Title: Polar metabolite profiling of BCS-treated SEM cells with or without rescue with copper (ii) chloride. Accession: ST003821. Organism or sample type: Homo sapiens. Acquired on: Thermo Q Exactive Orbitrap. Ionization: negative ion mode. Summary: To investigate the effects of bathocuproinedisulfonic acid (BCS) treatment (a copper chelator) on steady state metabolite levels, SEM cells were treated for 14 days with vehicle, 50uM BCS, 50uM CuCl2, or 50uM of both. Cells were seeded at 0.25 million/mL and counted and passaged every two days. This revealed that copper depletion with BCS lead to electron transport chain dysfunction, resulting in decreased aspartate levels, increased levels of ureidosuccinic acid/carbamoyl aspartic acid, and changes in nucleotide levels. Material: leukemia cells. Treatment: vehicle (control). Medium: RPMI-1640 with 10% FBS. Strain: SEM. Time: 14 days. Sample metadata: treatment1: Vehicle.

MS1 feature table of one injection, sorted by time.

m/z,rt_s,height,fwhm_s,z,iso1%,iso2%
480.891,194,3.3e5,20,1,20,20
200.002,194,2.3e5,60,-,-,-
117.056,194,2.0e5,45,-,-,-
127.004,194,1.9e5,31,-,-,-
126.020,194,1.5e5,13,-,-,-
167.058,194,1.4e5,53,-,-,-
103.040,194,1.3e5,10,-,-,-
370.930,194,9.9e4,13,-,-,-
167.994,195,1.4e6,13,-,-,-
243.051,195,2.0e5,12,-,-,-
221.155,195,1.3e5,54,-,-,-
488.911,195,1.1e5,16,-,-,-
171.030,197,4.2e5,19,-,-,-
257.030,197,3.4e5,15,-,-,-
170.010,197,2.5e5,18,-,-,-
163.062,197,1.3e5,61,-,-,-
74.991,197,1.3e5,10,-,-,-
96.960,197,1.2e5,7,-,-,-
240.001,197,1.0e5,16,-,-,-
306.008,197,9.8e4,3,-,-,-
319.970,198,1.4e6,19,1,16,-
393.981,198,1.0e5,5,-,-,-
204.981,198,8.2e5,15,-,-,-
166.999,198,4.6e5,15,-,-,-
426.962,198,4.0e5,9,-,-,-
186.004,198,2.0e5,13,-,-,-
584.910,198,1.8e5,13,-,-,-
164.035,198,1.6e5,10,-,-,-
147.030,198,1.5e5,58,-,-,-
346.980,198,1.1e5,18,-,-,-
275.041,198,1.0e5,16,-,-,-
463.905,200,9.8e4,9,-,-,-
76.970,200,4.7e5,111,-,-,-
168.030,200,3.4e5,25,-,-,-
262.018,200,2.9e5,13,-,-,-
404.930,200,2.3e5,19,-,-,-
145.051,200,2.1e5,88,-,-,-
449.921,200,2.0e5,19,-,-,-
153.988,200,1.8e5,10,-,-,-
170.028,200,1.4e5,7,-,-,-
137.007,200,1.2e5,6,-,-,-
152.035,200,1.1e5,6,-,-,-
461.907,201,9.1e5,34,-,-,-
464.893,201,1.6e5,19,-,-,-
321.966,201,1.1e5,19,-,-,-
382.973,201,6.4e5,19,-,-,-
552.934,201,5.8e5,12,-,-,-
161.009,201,5.7e5,12,-,-,-
235.025,201,2.2e5,6,-,-,-
908.840,201,2.1e5,13,-,-,-
363.109,201,2.1e5,27,-,-,-
348.978,201,1.8e5,20,-,-,-
166.016,201,1.7e5,6,-,-,-
96.970,201,1.5e5,9,-,-,-
115.004,201,1.4e5,18,-,-,-
111.045,201,1.4e5,10,-,-,-
453.991,203,5.7e5,18,1,22,-
426.693,203,2.9e5,10,-,-,-
89.024,203,1.1e6,27,-,-,-
448.920,203,8.6e5,22,-,-,-
179.035,203,6.2e5,16,-,-,-
135.030,203,5.0e5,15,-,-,-
112.987,203,4.4e5,10,-,-,-
154.015,203,2.2e5,13,-,-,-
253.035,203,2.2e5,33,-,-,-
898.850,203,1.7e5,13,-,-,-
185.046,203,1.5e5,43,-,-,-
118.005,203,1.5e5,13,-,-,-
554.934,203,1.4e5,12,-,-,-
109.987,203,1.3e5,7,-,-,-
154.996,203,1.2e5,6,-,-,-
125.995,203,1.1e5,7,-,-,-
161.989,203,1.0e5,7,-,-,-
87.045,204,7.7e5,107,-,-,-
117.019,204,7.5e5,16,-,-,-
168.966,204,5.0e5,28,-,-,-
213.041,204,3.9e5,19,-,-,-
150.989,204,3.0e5,13,-,-,-
553.940,204,2.8e5,7,-,-,-
888.856,204,2.7e5,16,-,-,-
139.051,204,2.6e5,12,-,-,-
71.014,204,2.4e5,7,-,-,-
94.996,204,2.2e5,7,-,-,-
344.979,204,2.2e5,44,-,-,-
427.174,205,4.6e5,9,-,-,-
262.963,205,1.2e5,6,-,-,-
152.971,206,1.7e6,19,-,-,-
169.000,206,7.8e5,15,-,-,-
426.706,206,5.5e5,8,-,-,-
290.979,206,4.9e5,13,-,-,-
177.997,206,2.0e5,22,-,-,-
526.861,206,1.5e5,8,-,-,-
247.046,206,1.4e5,3,-,-,-
183.030,206,1.3e5,22,-,-,-
239.140,206,1.1e5,13,-,-,-
288.016,206,9.8e4,5,-,-,-
876.870,207,9.3e5,19,1,45,-
857.887,207,5.2e5,15,-,-,-
163.113,207,3.5e5,100,-,-,-
152.983,207,3.5e5,13,-,-,-
239.020,207,2.3e5,13,-,-,-
184.894,207,1.7e5,10,-,-,-
375.939,207,1.7e5,21,-,-,-
198.977,207,1.6e5,6,-,-,-
157.962,207,1.5e5,6,-,-,-
393.987,207,1.3e5,11,-,-,-
298.047,207,1.1e5,3,-,-,-
426.985,208,1.2e6,25,-,-,-
427.033,208,2.7e5,12,-,-,-
294.960,209,1.7e6,45,1,13,-
251.020,209,4.9e5,13,-,-,-
887.862,209,3.8e5,12,-,-,-
172.954,209,3.1e5,13,-,-,-
341.957,209,3.0e5,6,-,-,-
431.248,209,2.6e5,11,-,-,-
83.991,209,2.3e5,12,-,-,-
135.971,209,2.2e5,34,-,-,-
239.060,209,2.1e5,14,-,-,-
109.041,209,2.0e5,9,-,-,-
428.177,209,2.0e5,13,-,-,-
94.990,209,2.0e5,6,-,-,-
161.036,209,2.0e5,7,-,-,-
282.008,209,1.8e5,7,-,-,-
137.036,209,1.7e5,9,-,-,-
450.915,209,1.7e5,18,-,-,-
152.938,209,1.5e5,9,-,-,-
380.977,209,1.0e5,27,-,-,-
153.988,210,4.3e5,10,-,-,-
367.972,210,4.3e5,25,-,-,-
185.112,210,4.1e5,103,-,-,-
878.867,210,4.0e5,18,-,-,-
165.056,210,2.9e5,12,-,-,-
184.954,210,2.5e5,7,-,-,-
185.028,210,2.5e5,7,-,-,-
422.691,210,2.4e5,18,-,-,-
150.986,210,2.1e5,15,-,-,-
213.467,210,1.9e5,6,-,-,-
504.915,210,1.3e5,12,-,-,-
243.991,210,9.7e4,10,-,-,-
427.891,211,2.3e5,12,-,-,-
886.860,212,7.9e5,19,-,-,-
426.976,212,7.9e5,19,-,-,-
426.710,212,6.2e5,6,-,-,-
216.933,212,4.7e5,34,-,-,-
520.963,212,4.2e5,13,-,-,-
168.067,212,2.7e5,9,-,-,-
335.947,212,2.3e5,13,-,-,-
169.008,212,2.2e5,6,-,-,-
366.989,212,2.0e5,7,-,-,-
371.066,212,1.3e5,4,-,-,-
431.255,213,2.4e5,5,-,-,-
151.963,213,1.0e6,40,-,-,-
430.940,213,6.0e5,18,-,-,-
95.980,213,4.2e5,106,-,-,-
123.056,213,3.8e5,12,-,-,-
106.995,213,3.7e5,12,-,-,-
187.948,213,3.3e5,12,-,-,-
299.041,213,2.7e5,17,-,-,-
152.939,213,2.2e5,9,-,-,-
155.071,213,1.7e5,9,-,-,-
152.971,215,1.6e6,22,-,-,-
844.899,215,7.7e5,12,-,-,-
73.029,215,4.1e5,13,-,-,-
98.991,215,3.0e5,16,-,-,-
159.066,215,2.6e5,9,-,-,-
144.111,215,2.1e5,9,-,-,-
140.989,215,2.0e5,15,-,-,-
101.024,216,8.6e5,12,-,-,-
427.173,216,7.4e5,9,-,-,-
169.988,216,4.3e5,7,-,-,-
76.012,216,3.5e5,19,-,-,-
248.973,216,3.5e5,79,-,-,-
136.994,216,3.2e5,26,-,-,-
154.993,216,2.6e5,9,-,-,-
143.958,216,2.2e5,9,-,-,-
414.919,216,2.0e5,21,-,-,-
91.437,216,1.8e5,6,-,-,-
263.955,216,1.4e5,13,-,-,-
139.989,217,1.6e6,7,-,-,-
192.030,217,6.4e5,31,-,-,-
115.040,217,6.4e5,107,-,-,-
106.736,217,5.9e5,28,-,-,-
99.009,217,5.3e5,7,-,-,-
297.047,217,3.4e5,10,-,-,-
96.977,217,2.7e5,7,-,-,-
200.956,219,1.3e6,29,-,-,-
426.703,219,8.0e5,16,-,-,-
427.165,219,7.0e5,10,-,-,-
383.950,219,6.4e5,6,-,-,-
160.007,219,4.6e5,9,-,-,-
91.437,219,3.9e5,7,-,-,-
92.998,219,3.6e5,10,-,-,-
111.990,219,2.8e5,7,-,-,-
229.954,220,1.1e6,13,-,-,-
108.975,220,5.8e5,15,-,-,-
274.984,222,6.3e5,20,-,-,-
258.087,222,3.9e5,6,-,-,-
395.172,222,1.7e6,6,-,-,-
128.964,222,1.7e6,32,-,-,-
153.988,222,8.2e5,9,-,-,-
139.963,222,6.4e5,23,-,-,-
335.016,222,5.5e5,6,-,-,-
87.996,222,4.4e5,6,-,-,-
95.014,222,4.1e5,16,-,-,-
113.960,223,7.2e5,26,-,-,-
185.960,225,1.1e6,23,-,-,-
109.983,225,9.6e5,10,-,-,-
126.986,225,6.4e5,18,-,-,-
87.996,226,1.0e6,6,-,-,-
155.963,226,6.9e5,28,-,-,-
154.996,228,8.7e5,7,-,-,-
189.979,228,5.5e5,6,-,-,-
106.996,229,1.5e6,16,-,-,-
156.966,229,1.0e6,28,-,-,-
171.996,231,1.0e6,7,-,-,-
290.957,231,7.7e5,16,-,-,-
87.996,232,1.6e6,9,-,-,-
352.981,232,1.2e6,7,-,-,-
153.989,232,1.1e6,13,-,-,-
88.107,232,7.6e5,10,-,-,-
812.923,235,1.8e6,22,-,-,-
120.999,235,1.7e6,16,-,-,-
259.970,235,1.7e6,7,-,-,-
261.958,235,1.2e6,4,-,-,-
141.955,235,9.3e5,7,-,-,-
395.050,236,1.6e6,9,-,-,-
188.984,236,1.9e6,13,-,-,-
207.982,236,1.2e6,9,-,-,-
198.985,236,9.5e5,6,-,-,-
263.972,236,9.1e5,6,-,-,-
391.180,238,1.8e6,11,-,-,-
185.961,238,1.1e6,7,-,-,-
154.995,239,1.3e6,6,-,-,-
126.986,241,1.8e6,9,-,-,-
88.107,241,1.1e6,7,-,-,-
307.128,241,8.3e5,9,-,-,-
198.986,242,1.5e6,6,-,-,-
173.007,242,1.5e6,16,-,-,-
205.982,242,1.3e6,7,-,-,-
396.177,242,1.1e6,6,-,-,-
273.965,245,1.1e6,10,-,-,-
243.988,249,1.1e6,20,-,-,-
350.953,249,1.0e6,7,-,-,-
307.129,250,1.2e6,9,-,-,-
258.874,251,1.0e6,7,-,-,-
430.934,252,1.1e6,6,-,-,-
339.961,252,1.5e6,3,-,-,-
228.008,254,1.5e6,6,-,-,-
275.013,254,1.2e6,7,-,-,-
259.949,255,9.4e5,9,-,-,-
205.982,255,1.7e6,7,-,-,-
108.003,255,1.3e6,7,-,-,-
139.029,258,1.7e6,12,-,-,-
88.107,258,1.5e6,6,-,-,-
263.972,261,1.8e6,29,-,-,-
189.979,261,1.6e6,7,-,-,-
275.013,263,1.3e6,6,-,-,-
229.974,266,1.5e6,7,-,-,-
259.095,269,1.8e6,6,-,-,-
306.842,270,1.5e6,3,-,-,-
260.012,271,1.9e6,7,-,-,-
258.874,271,1.3e6,12,-,-,-
353.975,271,1.2e6,6,-,-,-
350.953,273,1.3e6,10,-,-,-
139.029,279,1.9e6,9,-,-,-
261.194,280,1.2e6,6,-,-,-
380.986,283,1.8e6,7,-,-,-
307.128,285,1.7e6,4,-,-,-
259.094,285,1.3e6,4,-,-,-
257.930,292,1.5e6,9,-,-,-
78.906,298,1.8e6,13,-,-,-
350.953,299,1.3e6,6,-,-,-
94.996,308,1.9e6,7,-,-,-
273.965,310,8.4e5,19,-,-,-
307.127,314,1.8e6,15,-,-,-
246.969,317,1.8e6,6,-,-,-
247.977,317,1.6e6,7,-,-,-
273.965,322,8.9e5,35,-,-,-
275.013,322,1.9e6,12,-,-,-
78.906,322,1.7e6,19,-,-,-
78.906,333,1.8e6,12,-,-,-
306.842,333,1.4e6,6,-,-,-
263.972,337,1.6e6,20,-,-,-
78.906,347,1.6e6,7,-,-,-
399.961,352,1.2e6,6,-,-,-
229.036,353,9.8e5,5,-,-,-
391.177,354,9.2e5,7,-,-,-
80.965,356,1.9e6,16,-,-,-
776.963,356,8.0e5,6,-,-,-
153.946,357,5.1e5,15,-,-,-
286.920,359,4.7e5,6,-,-,-
626.955,359,4.0e5,15,-,-,-
277.991,360,9.6e5,8,-,-,-
348.996,360,7.7e5,5,-,-,-
123.994,360,6.8e5,6,-,-,-
382.982,360,3.9e5,12,-,-,-
98.994,360,3.2e5,7,-,-,-
90.028,362,5.1e5,21,-,-,-
199.991,362,4.7e5,12,-,-,-
123.986,362,3.8e5,6,-,-,-
395.189,363,9.9e5,5,-,-,-
161.036,363,2.3e5,6,-,-,-
246.005,363,2.1e5,6,-,-,-
394.867,364,3.2e5,9,-,-,-
395.181,365,1.1e6,9,-,-,-
416.947,365,9.8e5,47,-,-,-
368.011,365,6.0e5,57,-,-,-
258.094,365,4.3e5,7,-,-,-
399.958,365,2.1e5,4,-,-,-
115.076,366,1.2e6,135,-,-,-
264.160,366,3.3e5,13,-,-,-
122.025,366,3.3e5,41,-,-,-
150.002,366,2.5e5,7,-,-,-
248.973,366,1.9e5,14,-,-,-
625.952,368,1.2e6,35,-,-,-
627.951,368,1.8e5,28,-,-,-
168.008,369,5.6e5,22,-,-,-
220.179,369,4.2e5,26,-,-,-
84.332,369,4.1e5,12,-,-,-
71.014,369,3.5e5,21,-,-,-
275.972,369,2.2e5,6,-,-,-
261.061,369,2.1e5,6,-,-,-
213.982,369,1.8e5,6,-,-,-
394.745,370,6.0e5,10,-,-,-
395.065,370,2.6e5,9,-,-,-
288.917,370,1.8e5,12,-,-,-
395.173,371,1.3e6,19,-,-,-
428.934,371,2.9e5,16,-,-,-
606.055,371,2.5e5,8,-,-,-
343.967,371,1.9e5,18,-,-,-
813.927,372,9.4e5,32,-,-,-
169.000,372,3.0e5,10,-,-,-
88.107,372,2.3e5,9,-,-,-
281.248,372,2.1e5,10,-,-,-
120.999,373,7.8e5,28,-,-,-
139.998,373,3.9e5,23,-,-,-
129.056,373,3.8e5,127,-,-,-
171.103,375,5.5e5,58,-,-,-
242.176,375,2.6e5,28,-,-,-
417.949,375,2.3e5,21,-,-,-
258.091,375,2.1e5,15,-,-,-
396.908,376,1.6e5,6,-,-,-
275.995,376,1.1e5,7,-,-,-
173.009,376,7.5e5,6,-,-,-
394.752,376,7.3e5,11,-,-,-
241.036,376,3.1e5,19,-,-,-
350.004,376,2.7e5,18,-,-,-
213.186,376,2.0e5,6,-,-,-
76.970,376,1.7e5,15,-,-,-
163.113,376,1.6e5,6,-,-,-
306.841,376,1.1e5,15,-,-,-
399.960,378,1.3e5,9,-,-,-
171.139,378,8.2e5,133,-,-,-
212.002,378,3.0e5,24,-,-,-
150.002,378,2.2e5,19,-,-,-
135.971,378,2.1e5,22,-,-,-
271.035,378,1.6e5,10,-,-,-
243.990,378,1.5e5,6,-,-,-
129.092,379,7.8e5,121,-,-,-
199.170,379,6.9e5,132,-,-,-
233.155,379,2.8e5,5,-,-,-
204.979,379,2.1e5,7,-,-,-
284.268,379,1.5e5,43,-,-,-
80.780,379,1.5e5,9,-,-,-
153.945,379,1.4e5,13,-,-,-
135.045,379,1.3e5,6,-,-,-
359.062,379,1.1e5,9,-,-,-
395.188,380,4.1e5,11,-,-,-
185.155,381,2.6e5,37,-,-,-
834.905,381,2.4e5,21,-,-,-
606.054,381,2.3e5,9,-,-,-
344.980,381,1.9e5,6,-,-,-
815.924,381,1.2e5,6,-,-,-
297.048,381,1.1e5,15,-,-,-
362.806,381,1.1e5,12,-,-,-
158.127,382,2.0e5,13,-,-,-
146.025,382,1.7e5,9,-,-,-
394.763,383,4.0e5,16,-,-,-
121.029,384,1.4e6,38,-,-,-
98.025,384,2.2e5,16,-,-,-
237.124,384,2.1e5,7,-,-,-
185.118,384,1.7e5,6,-,-,-
187.098,384,1.6e5,12,-,-,-
152.035,384,1.5e5,9,-,-,-
180.989,384,1.5e5,24,-,-,-
198.060,384,1.3e5,19,-,-,-
395.165,385,3.5e5,18,-,-,-
169.087,385,2.3e5,18,-,-,-
118.005,385,1.4e5,10,-,-,-
229.036,385,1.3e5,11,-,-,-
250.145,385,1.2e5,6,-,-,-
84.444,387,2.4e5,12,-,-,-
782.950,387,1.8e5,10,-,-,-
432.922,387,1.5e5,24,-,-,-
426.938,388,1.2e6,65,-,-,-
458.903,388,7.6e5,62,-,-,-
154.003,388,2.2e5,12,-,-,-
185.112,388,2.1e5,22,-,-,-
169.016,388,1.4e5,7,-,-,-
84.554,388,1.3e5,6,-,-,-
